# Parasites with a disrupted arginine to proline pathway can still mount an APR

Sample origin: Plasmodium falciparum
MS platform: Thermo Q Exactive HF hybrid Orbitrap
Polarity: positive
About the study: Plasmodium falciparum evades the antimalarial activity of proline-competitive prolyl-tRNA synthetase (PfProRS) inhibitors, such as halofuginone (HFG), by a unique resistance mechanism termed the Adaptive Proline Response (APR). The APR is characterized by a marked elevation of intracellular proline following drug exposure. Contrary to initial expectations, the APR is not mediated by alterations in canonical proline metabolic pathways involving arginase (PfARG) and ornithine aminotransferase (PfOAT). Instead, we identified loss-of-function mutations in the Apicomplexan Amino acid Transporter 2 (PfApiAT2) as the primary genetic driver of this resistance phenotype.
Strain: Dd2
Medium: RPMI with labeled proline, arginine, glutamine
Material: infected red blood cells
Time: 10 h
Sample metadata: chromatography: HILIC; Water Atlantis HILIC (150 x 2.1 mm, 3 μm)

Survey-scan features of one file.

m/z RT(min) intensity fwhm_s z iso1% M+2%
250.987 3.89 1.5e6 1 - - -
196.170 3.89 3.6e6 4 1 15 -
195.088 3.89 9.6e5 9 - - -
163.133 3.89 4.4e5 6 - - -
102.128 3.89 4.2e5 2 - - -
125.090 3.90 1.5e6 19 - - -
100.075 3.90 3.5e6 11 - - -
118.065 3.91 5.9e5 1 - - -
158.027 3.91 1.2e6 1 - - -
123.056 3.92 3.2e6 2 - - -
216.085 3.92 8.2e5 2 - - -
141.000 3.92 4.8e5 3 - - -
158.027 3.93 1.4e6 2 - - -
102.128 3.94 3.9e5 4 - - -
118.065 3.95 6.1e5 3 - - -
196.169 3.95 3.4e6 4 1 13 -
195.088 3.95 9.5e5 2 - - -
632.170 3.96 1.1e6 6 1 44 8
250.987 3.96 1.6e6 6 - - -
685.173 3.96 8.5e5 6 1 37 29
151.096 3.98 7.7e5 3 - - -
197.173 3.99 4.7e5 1 - - -
123.055 4.00 3.5e6 5 - - -
692.227 4.00 1.0e6 6 - - -
114.091 4.00 1.0e6 2 - - -
745.231 4.00 6.9e5 6 - - -
196.169 4.02 3.4e6 2 - - -
118.065 4.02 6.0e5 4 - - -
158.027 4.02 1.1e6 2 - - -
693.230 4.02 4.2e5 5 1 29 -
100.075 4.03 3.5e6 3 - - -
151.096 4.03 1.1e6 1 - - -
250.987 4.04 1.6e6 7 1 3 -
114.091 4.04 8.4e5 1 - - -
194.067 4.04 8.0e5 2 - - -
158.027 4.04 1.2e6 1 - - -
163.133 4.04 4.6e5 4 - - -
141.000 4.04 4.6e5 3 - - -
187.225 4.05 1.5e6 1 - - -
196.169 4.05 3.4e6 2 - - -
114.091 4.05 8.7e5 6 - - -
163.133 4.06 4.1e5 1 - - -
158.027 4.07 1.3e6 4 - - -
195.088 4.07 7.9e5 20 - - -
100.075 4.08 3.1e6 1 - - -
179.040 4.08 4.4e5 23 - - -
100.075 4.10 3.4e6 2 - - -
151.096 4.10 1.2e6 4 1 8 -
114.091 4.10 5.8e5 2 - - -
141.000 4.10 4.5e5 3 - - -
197.173 4.10 4.8e5 1 - - -
194.067 4.11 9.8e5 4 - - -
118.065 4.11 6.1e5 2 - - -
163.133 4.11 4.6e5 4 - - -
216.085 4.12 8.2e5 14 - - -
250.987 4.12 1.5e6 2 - - -
197.173 4.13 4.6e5 7 - - -
163.133 4.14 4.5e5 2 - - -
265.003 4.16 7.2e5 57 - - -
179.040 4.16 5.1e5 2 - - -
114.091 4.16 4.9e5 6 - - -
250.987 4.17 1.6e6 2 - - -
118.065 4.17 6.2e5 4 - - -
100.075 4.18 3.1e6 2 1 7 -
250.987 4.19 1.3e6 4 - - -
163.133 4.19 4.4e5 2 - - -
118.065 4.20 6.7e5 1 - - -
141.000 4.20 5.4e5 4 - - -
163.133 4.21 3.8e5 2 - - -
121.040 4.22 1.5e6 4 1 8 -
158.027 4.23 1.3e6 6 - - -
118.065 4.23 6.0e5 2 - - -
100.075 4.23 3.2e6 1 - - -
664.196 4.23 5.2e5 5 1 40 9
130.159 4.23 4.6e5 8 - - -
196.169 4.24 3.6e6 6 - - -
139.050 4.24 3.0e6 5 - - -
179.040 4.24 5.3e5 5 - - -
163.133 4.24 4.5e5 1 - - -
163.133 4.25 4.4e5 5 - - -
618.154 4.26 2.0e6 6 1 37 8
250.987 4.26 1.3e6 1 - - -
671.158 4.26 1.0e6 6 1 35 -
197.173 4.26 4.6e5 6 - - -
654.131 4.28 1.3e6 7 1 36 31
187.225 4.29 2.7e6 2 - - -
118.065 4.29 6.3e5 3 - - -
250.987 4.30 1.2e6 4 - - -
664.160 4.31 1.5e6 5 1 39 7
717.163 4.31 8.2e5 5 1 39 33
700.136 4.31 5.3e5 6 1 42 28
158.027 4.31 1.5e6 4 - - -
195.123 4.31 1.1e6 2 - - -
141.000 4.33 6.4e5 2 - - -
179.040 4.33 6.0e5 11 - - -
158.027 4.35 1.9e6 3 - - -
250.987 4.35 1.2e6 4 - - -
141.000 4.36 6.9e5 1 - - -
187.225 4.37 3.3e6 1 - - -
100.075 4.37 3.0e6 2 - - -
216.085 4.37 1.2e6 13 - - -
100.075 4.38 3.1e6 2 - - -
187.225 4.38 3.6e6 1 - - -
118.065 4.38 8.5e5 6 - - -
141.000 4.39 7.0e5 3 - - -
704.187 4.39 6.3e5 4 - - -
195.123 4.39 2.1e6 5 - - -
100.075 4.40 2.9e6 2 - - -
703.184 4.40 1.8e6 4 - - -
125.090 4.40 1.1e6 1 1 5 -
705.179 4.40 5.2e5 4 1 38 10
163.133 4.40 4.1e5 8 - - -
650.181 4.41 3.3e6 4 1 39 -
118.065 4.41 8.9e5 3 - - -
648.165 4.41 3.9e5 6 1 42 -
141.000 4.43 7.4e5 2 - - -
136.062 4.43 5.6e5 4 1 6 -
314.091 4.44 3.1e6 8 - - -
199.189 4.44 5.0e5 1 - - -
100.076 4.45 3.1e6 2 - - -
196.169 4.45 3.2e6 6 1 14 -
130.159 4.45 1.4e6 9 - - -
100.075 4.46 3.0e6 2 - - -
158.027 4.49 2.6e6 6 - - -
216.085 4.49 1.4e6 7 - - -
118.065 4.49 1.0e6 4 - - -
141.000 4.50 8.6e5 4 - - -
197.173 4.51 4.2e5 3 - - -
250.987 4.51 1.2e6 10 - - -
179.040 4.51 5.3e5 2 - - -
163.133 4.53 4.4e5 4 - - -
158.027 4.53 2.5e6 2 - - -
196.169 4.54 3.2e6 8 - - -
130.159 4.55 2.0e6 6 - - -
141.000 4.57 1.0e6 4 - - -
125.091 4.59 8.5e5 2 - - -
130.159 4.59 2.3e6 3 - - -
179.040 4.59 4.9e5 5 - - -
100.075 4.60 3.1e6 4 - - -
250.987 4.60 9.9e5 1 - - -
186.217 4.60 4.2e5 5 - - -
196.169 4.61 3.3e6 19 - - -
100.075 4.61 3.3e6 3 - - -
163.133 4.61 4.6e5 6 - - -
158.027 4.62 2.8e6 5 - - -
216.085 4.64 1.7e6 12 - - -
141.000 4.64 1.1e6 2 - - -
139.050 4.64 7.1e5 1 - - -
250.987 4.64 1.2e6 18 - - -
186.217 4.64 4.1e5 4 - - -
202.216 4.64 8.9e5 12 - - -
130.159 4.65 2.7e6 2 - - -
100.075 4.66 2.9e6 1 - - -
550.628 4.67 6.1e5 2 1 40 9
625.517 4.69 5.1e5 5 1 40 -
130.159 4.71 3.5e6 4 - - -
139.050 4.71 2.2e6 6 - - -
599.502 4.71 1.7e6 3 1 39 -
141.000 4.71 1.0e6 2 - - -
158.027 4.71 3.0e6 3 - - -
100.075 4.71 2.9e6 6 - - -
141.000 4.71 1.1e6 3 - - -
135.067 4.72 4.4e5 10 - - -
601.518 4.73 3.8e6 3 1 45 -
202.216 4.73 1.3e6 6 - - -
225.098 4.73 8.1e5 7 - - -
186.216 4.73 7.5e5 4 - - -
573.487 4.73 6.8e5 5 1 38 -
339.288 4.73 4.3e5 6 - - -
576.506 4.73 7.7e5 5 - - -
575.502 4.75 2.0e6 4 - - -
118.065 4.75 1.2e6 3 1 12 -
139.050 4.76 8.4e5 2 - - -
125.090 4.76 5.4e5 12 - - -
577.518 4.77 3.1e6 4 1 39 9
313.273 4.77 1.6e6 7 1 18 -
244.263 4.77 1.3e6 7 - - -
186.217 4.77 6.2e5 4 - - -
605.551 4.77 3.9e5 5 1 57 12
216.085 4.78 1.5e6 2 - - -
326.377 4.78 4.6e5 2 1 23 -
118.065 4.80 1.1e6 2 - - -
298.346 4.81 5.5e5 2 1 22 -
186.216 4.81 9.2e5 4 - - -
118.065 4.82 1.1e6 1 - - -
100.075 4.83 3.0e6 3 - - -
118.065 4.83 1.1e6 4 - - -
158.027 4.84 3.2e6 3 1 9 -
244.263 4.84 1.7e6 4 - - -
330.299 4.85 2.3e6 9 1 21 -
304.299 4.85 2.1e6 2 1 22 3
358.331 4.85 7.5e5 7 1 20 -
272.294 4.85 7.4e5 11 - - -
286.273 4.85 5.8e5 9 1 21 -
316.284 4.85 4.4e5 11 1 18 -
158.027 4.86 3.0e6 11 - - -
216.085 4.86 1.6e6 2 - - -
197.173 4.87 5.5e5 21 - - -
164.056 4.87 4.2e5 2 - - -
100.075 4.88 3.0e6 2 - - -
202.216 4.88 2.4e6 3 1 14 -
187.219 4.88 7.2e5 2 1 16 -
244.263 4.89 2.0e6 3 - - -
304.284 4.89 7.5e5 8 - - -
499.056 4.89 7.0e5 24 - - -
239.148 4.89 9.9e5 8 - - -
283.049 4.89 4.1e5 26 - - -
216.085 4.90 1.3e6 1 - - -
118.065 4.90 1.1e6 1 - - -
164.056 4.90 8.1e5 2 - - -
168.065 4.91 5.7e5 4 - - -
100.075 4.91 3.0e6 3 - - -
216.085 4.91 1.5e6 6 - - -
188.229 4.91 5.1e5 2 - - -
290.296 4.92 5.1e5 9 - - -
187.144 4.93 5.9e5 5 - - -
163.133 4.93 4.8e5 20 - - -
144.982 4.94 1.0e6 1 - - -
168.065 4.94 8.1e5 1 - - -
131.162 4.94 7.1e5 2 - - -
150.055 4.94 4.0e5 5 1 13 -
196.169 4.95 2.9e6 2 - - -
164.056 4.95 1.0e6 4 - - -
100.075 4.96 2.6e6 1 - - -
168.065 4.96 5.3e5 1 1 12 -
197.173 4.96 3.9e5 1 - - -
100.075 4.97 2.7e6 1 - - -
144.982 4.97 1.3e6 1 - - -
100.075 4.98 2.9e6 3 - - -
144.982 4.98 1.5e6 2 1 4 44
118.065 4.98 9.8e5 1 - - -
197.173 4.98 4.0e5 8 - - -
216.085 4.98 1.3e6 2 - - -
138.049 4.98 1.0e6 1 - - -
141.000 4.98 8.9e5 2 - - -
164.056 4.98 7.2e5 3 - - -
118.065 4.99 9.8e5 3 - - -
177.043 5.00 7.0e5 16 - - -
187.144 5.00 4.5e5 2 - - -
216.085 5.01 1.2e6 2 - - -
138.043 5.01 7.2e5 2 1 6 -
501.053 5.01 5.5e5 24 - - -
143.118 5.01 4.2e5 2 - - -
100.076 5.02 2.7e6 1 - - -
285.046 5.02 6.3e5 26 - - -
442.059 5.02 4.0e5 25 - - -
122.097 5.02 4.5e5 3 - - -
177.043 5.03 6.3e5 2 - - -
179.040 5.03 6.0e5 6 - - -
163.133 5.03 4.0e5 1 - - -
100.075 5.04 2.7e6 2 - - -
118.065 5.04 8.4e5 2 - - -
165.113 5.04 8.2e5 5 - - -
138.043 5.04 7.5e5 5 - - -
122.097 5.04 5.4e5 1 - - -
102.128 5.04 4.9e5 7 - - -
158.027 5.05 2.1e6 1 - - -
143.118 5.05 5.7e5 2 - - -
141.000 5.06 7.4e5 10 - - -
165.113 5.07 8.9e5 3 - - -
338.049 5.08 1.9e6 25 - - -
713.065 5.08 1.2e6 25 - - -
446.053 5.08 1.1e6 26 - - -
444.056 5.08 1.1e6 25 - - -
711.068 5.08 1.0e6 24 1 11 -
715.062 5.08 9.3e5 25 1 8 57
118.065 5.08 9.0e5 9 - - -
448.050 5.08 7.4e5 26 - - -
179.040 5.08 6.6e5 7 - - -
122.097 5.08 6.6e5 3 - - -
709.071 5.08 5.2e5 24 - - -
391.052 5.08 4.9e5 25 - - -
393.049 5.08 4.5e5 26 - - -
287.043 5.08 4.0e5 26 - - -
163.133 5.08 3.9e5 4 - - -
497.059 5.08 5.3e5 25 - - -
158.027 5.09 1.9e6 2 - - -
100.075 5.11 2.5e6 1 - - -
340.046 5.11 1.5e6 25 - - -
122.097 5.11 6.8e5 2 1 10 -
342.043 5.11 6.3e5 25 - - -
336.052 5.13 9.9e5 15 - - -
143.118 5.13 9.2e5 6 1 8 -
177.043 5.13 7.0e5 6 - - -
122.097 5.13 6.6e5 3 - - -
158.027 5.14 1.8e6 4 - - -
718.537 5.15 5.7e5 3 1 45 -
165.113 5.16 9.9e5 26 - - -
720.553 5.16 3.8e5 3 1 40 -
692.521 5.17 1.3e6 3 1 40 8
690.505 5.17 4.9e5 3 - - -
775.546 5.18 3.1e6 3 1 41 -
749.530 5.18 2.6e6 3 1 43 13
764.541 5.18 2.5e6 3 1 45 -
339.288 5.18 2.3e6 3 1 23 3
627.534 5.18 2.2e6 3 1 50 4
549.487 5.18 2.1e6 3 1 37 3
591.534 5.18 2.0e6 3 1 43 8
788.542 5.18 2.0e6 3 1 51 -
589.518 5.18 2.0e6 3 1 32 -
773.531 5.18 1.7e6 3 1 46 -
597.487 5.18 1.7e6 3 1 41 -
623.502 5.18 1.4e6 2 1 42 -
563.502 5.18 1.3e6 3 1 44 9
771.514 5.18 1.2e6 3 1 44 -
651.533 5.18 9.8e5 3 1 53 -
337.273 5.18 7.0e5 3 1 18 -
653.550 5.18 6.7e5 3 1 62 -
777.563 5.18 6.1e5 3 1 66 28
173.021 5.18 6.1e5 2 - - -
786.526 5.18 5.9e5 3 1 36 -
261.036 5.18 5.7e5 2 - - -
797.530 5.18 5.1e5 3 1 45 29
629.551 5.18 5.0e5 3 1 55 -
493.292 5.18 4.7e5 3 1 27 -
313.273 5.18 4.3e5 3 1 23 -
551.504 5.18 3.8e5 3 1 48 -
769.499 5.18 3.8e5 3 1 47 -
573.487 5.18 3.1e6 3 1 36 -
794.590 5.18 1.2e6 3 1 52 14
747.516 5.18 1.1e6 3 1 47 -
762.525 5.18 7.7e5 3 1 45 -
493.388 5.18 5.8e5 3 1 27 -
587.502 5.18 5.3e5 3 1 40 -
547.472 5.18 3.8e5 2 1 39 -
186.221 5.20 2.0e6 1 - - -
196.169 5.20 2.8e6 2 - - -
158.027 5.21 2.4e6 2 - - -
186.221 5.22 2.4e6 5 - - -
268.103 5.22 2.0e6 4 1 12 -
669.179 5.22 4.6e5 17 - - -
100.075 5.23 3.0e6 8 - - -
118.065 5.23 9.0e5 4 - - -
617.178 5.23 4.4e5 18 - - -
216.085 5.24 1.4e6 4 - - -
110.020 5.24 4.7e5 2 - - -
203.931 5.24 4.3e5 8 - - -
196.169 5.24 3.2e6 3 - - -
616.175 5.24 1.2e6 18 - - -
505.389 5.24 7.1e5 4 1 19 -
300.201 5.24 5.4e5 6 - - -
283.174 5.24 4.0e5 7 - - -
250.987 5.25 1.2e6 4 - - -
505.891 5.26 4.2e5 4 2 32 -
158.027 5.26 2.4e6 6 - - -
269.976 5.28 4.1e5 10 - - -
250.987 5.28 1.3e6 1 - - -
74.096 5.28 5.3e5 6 - - -
186.221 5.29 1.7e6 9 - - -
100.075 5.31 3.7e6 4 - - -
250.987 5.31 1.4e6 2 - - -
98.512 5.31 6.8e5 13 - - -
491.373 5.33 4.6e5 4 2 51 -
118.065 5.33 1.2e6 8 - - -
216.085 5.34 1.6e6 4 - - -
196.169 5.35 3.8e6 6 - - -
110.020 5.35 6.4e5 16 - - -
100.075 5.35 3.7e6 4 1 6 -
279.093 5.35 1.2e6 90 1 19 -
195.088 5.35 6.6e5 9 - - -
265.003 5.35 5.3e5 17 - - -
141.958 5.37 5.4e5 7 - - -
158.027 5.38 2.7e6 3 - - -
216.085 5.38 1.6e6 1 - - -
141.000 5.38 9.4e5 20 1 7 -
100.076 5.39 3.5e6 2 - - -
216.085 5.39 1.5e6 4 - - -
527.402 5.39 9.4e5 3 2 60 -
100.076 5.40 3.5e6 2 - - -
118.065 5.40 9.8e5 1 - - -
195.088 5.41 6.5e5 3 - - -
250.987 5.41 2.2e6 7 - - -
172.133 5.44 9.4e5 12 1 11 -
74.096 5.44 6.1e5 3 - - -
100.076 5.44 3.5e6 1 - - -
250.987 5.44 2.0e6 3 - - -
118.065 5.45 1.0e6 9 - - -
98.512 5.45 6.8e5 8 - - -
216.085 5.46 1.4e6 3 - - -
100.076 5.47 3.7e6 4 - - -
513.387 5.47 5.6e5 4 2 50 -
158.027 5.47 2.5e6 3 - - -
172.956 5.48 7.6e5 21 1 5 33
195.088 5.48 7.5e5 7 1 9 -
194.154 5.48 4.1e5 37 - - -
284.098 5.48 1.3e6 5 - - -
182.985 5.48 1.2e6 13 - - -
172.133 5.48 8.7e5 6 - - -
124.087 5.49 3.7e6 2 - - -
100.076 5.49 3.7e6 2 - - -
199.188 5.50 7.9e5 9 - - -
100.075 5.51 3.7e6 1 - - -
163.133 5.52 5.8e5 3 - - -
250.987 5.52 8.4e5 2 - - -
100.076 5.53 3.7e6 5 - - -
549.416 5.54 8.6e5 4 2 67 -
110.020 5.54 4.3e5 2 - - -
776.557 5.54 2.8e6 3 1 51 -
774.541 5.54 1.0e6 3 1 49 -
163.133 5.54 4.1e5 2 - - -
